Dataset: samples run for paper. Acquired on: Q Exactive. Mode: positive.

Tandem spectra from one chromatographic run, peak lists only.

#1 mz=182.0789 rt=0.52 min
182.079 -- 1000; 176.981 -- 533; 104.963 -- 69; 158.977 -- 69; 98.889 -- 69

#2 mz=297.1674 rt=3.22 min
297.167 -- 1000; 232.928 -- 235; 250.939 -- 129; 214.918 -- 85; 246.721 -- 70; 84.960 -- 59; 291.810 -- 59; 278.294 -- 57; 130.832 -- 57; 52.004 -- 49; 167.105 -- 48; 132.841 -- 48

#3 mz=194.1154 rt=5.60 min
194.116 -- 1000; 135.044 -- 141; 170.973 -- 110; 149.060 -- 65; 142.979 -- 47; 58.066 -- 44; 129.905 -- 34; 129.979 -- 31

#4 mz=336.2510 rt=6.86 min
336.251 -- 1000; 194.116 -- 215; 180.101 -- 149; 80.949 -- 68; 208.131 -- 51; 222.148 -- 47; 77.974 -- 37

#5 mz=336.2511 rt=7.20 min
336.251 -- 1000; 194.115 -- 151; 180.100 -- 102; 80.948 -- 73; 208.131 -- 57; 64.978 -- 57; 288.209 -- 27

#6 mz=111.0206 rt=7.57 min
88.005 -- 1000; 97.010 -- 663; 106.015 -- 46; 70.066 -- 26; 79.000 -- 23; 55.055 -- 21; 60.045 -- 19; 69.071 -- 19; 57.936 -- 19; 98.962 -- 13; 94.029 -- 11

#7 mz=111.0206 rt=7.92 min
88.005 -- 1000; 97.010 -- 602; 106.015 -- 37; 79.000 -- 24; 70.066 -- 23; 98.962 -- 22; 57.936 -- 19; 102.957 -- 16; 55.055 -- 11

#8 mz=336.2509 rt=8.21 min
336.251 -- 1000; 194.115 -- 153; 64.978 -- 121; 208.131 -- 66; 180.100 -- 63; 200.953 -- 49; 75.954 -- 29; 61.944 -- 28

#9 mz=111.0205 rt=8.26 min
88.005 -- 1000; 97.010 -- 604; 106.015 -- 39; 98.962 -- 30; 79.000 -- 22; 70.066 -- 16; 57.936 -- 15; 102.956 -- 12; 97.954 -- 11

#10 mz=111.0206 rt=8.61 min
88.005 -- 1000; 97.010 -- 583; 70.066 -- 37; 106.015 -- 29; 98.962 -- 22; 57.936 -- 19; 102.957 -- 12; 83.061 -- 10

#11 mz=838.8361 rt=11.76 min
226.952 -- 1000; 158.964 -- 486; 90.977 -- 451; 362.926 -- 123; 430.913 -- 66; 294.939 -- 31; 379.863 -- 14; 281.762 -- 13; 664.028 -- 13; 500.920 -- 12; 170.901 -- 12

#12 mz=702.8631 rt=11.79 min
226.952 -- 1000; 158.964 -- 678; 90.977 -- 602; 362.925 -- 74; 294.938 -- 25; 660.350 -- 20; 477.775 -- 17; 449.710 -- 15; 467.091 -- 15; 242.262 -- 15; 356.752 -- 14

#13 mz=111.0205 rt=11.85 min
88.005 -- 1000; 97.010 -- 678; 106.015 -- 50; 87.004 -- 30; 98.962 -- 29; 57.936 -- 24; 79.000 -- 15
